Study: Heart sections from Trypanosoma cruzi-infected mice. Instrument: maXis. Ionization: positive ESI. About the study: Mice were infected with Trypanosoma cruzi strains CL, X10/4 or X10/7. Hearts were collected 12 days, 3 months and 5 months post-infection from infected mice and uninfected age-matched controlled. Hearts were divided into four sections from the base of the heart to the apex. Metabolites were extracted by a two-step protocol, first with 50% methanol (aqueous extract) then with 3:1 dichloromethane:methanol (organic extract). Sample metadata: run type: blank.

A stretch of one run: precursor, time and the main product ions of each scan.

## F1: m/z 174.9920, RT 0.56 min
174.989:16 171.027:16 151.024:19 150.852:5 148.983:11 147.980:12 135.002:24 133.060:12 132.039:14 130.066:12 125.961:11 125.005:15 122.019:17 120.982:16 102.972:32 98.919:15 95.007:12 88.996:15 84.961:100 81.061:7 80.997:22

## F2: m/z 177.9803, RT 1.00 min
167.028:26 153.958:11 151.978:15 151.070:16 150.983:17 150.010:18 142.953:18 137.021:15 136.954:14 135.007:11 131.975:10 128.955:16 119.043:13 117.053:18 113.939:14 108.959:19 99.004:46 97.011:15 93.042:24 91.056:100 90.947:17 84.960:35 80.994:17 74.969:15

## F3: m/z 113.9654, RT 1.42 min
113.964:11 108.957:20 90.949:100 79.054:5

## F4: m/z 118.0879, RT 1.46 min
118.089:100 114.951:5 100.113:14 96.999:20

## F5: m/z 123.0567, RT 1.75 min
123.057:100 119.064:1 107.035:1 106.028:1 96.048:12 95.063:1 81.070:1 81.054:1 80.051:61 79.038:1 78.036:6

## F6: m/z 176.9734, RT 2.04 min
161.916:5 149.944:7 149.033:8 135.006:23 131.022:9 130.067:29 125.016:15 119.051:15 117.012:12 115.016:12 101.019:22 99.003:14 97.008:10 91.055:100 90.949:12 88.952:11 88.907:5 86.966:8 84.960:27 79.000:12

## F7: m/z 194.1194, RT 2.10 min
194.122:53 188.927:6 168.984:6 165.006:8 164.981:8 158.971:8 152.980:7 150.966:6 137.055:9 135.045:100 135.008:7 134.975:6 130.947:8 128.939:7 126.968:6 123.025:9 119.006:6 110.980:8 107.050:55 103.020:7 102.951:8 95.052:9 93.960:10 90.949:10 86.955:8 84.960:23 83.084:5 79.057:6

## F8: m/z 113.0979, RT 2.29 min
108.959:40 100.942:9 98.008:10 90.949:100 89.953:9 88.955:23

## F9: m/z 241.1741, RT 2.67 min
241.171:18 223.164:6 223.130:4 184.878:3 167.993:5 147.021:5 145.049:34 140.907:7 132.106:6 132.047:6 131.050:10 131.030:13 129.049:100 115.033:5 113.016:9 111.042:6 110.975:5 95.009:9

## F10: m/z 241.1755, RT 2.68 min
241.173:9 225.147:6 223.159:4 207.134:9 169.111:8 166.944:8 148.956:7 146.041:9 145.046:17 132.026:5 131.048:5 131.028:20 129.048:100 113.019:22 112.998:5 112.038:7 111.036:5 97.031:8 95.010:8 77.007:10

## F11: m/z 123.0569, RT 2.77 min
123.057:100 106.029:3 96.045:19 92.949:1 90.949:1 81.053:2 80.051:86 79.055:2 78.037:7

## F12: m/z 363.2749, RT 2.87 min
287.058:6 247.902:6 233.080:6 206.917:5 194.946:9 191.025:5 189.029:11 172.012:7 171.015:100 169.099:5 157.079:6 157.000:32 156.022:6 155.021:23 153.001:9 152.057:17 139.988:12 139.057:7 138.991:5 138.009:8 123.968:5 123.053:5 122.993:7 121.014:19 120.004:7 118.999:7 111.048:7 75.027:7
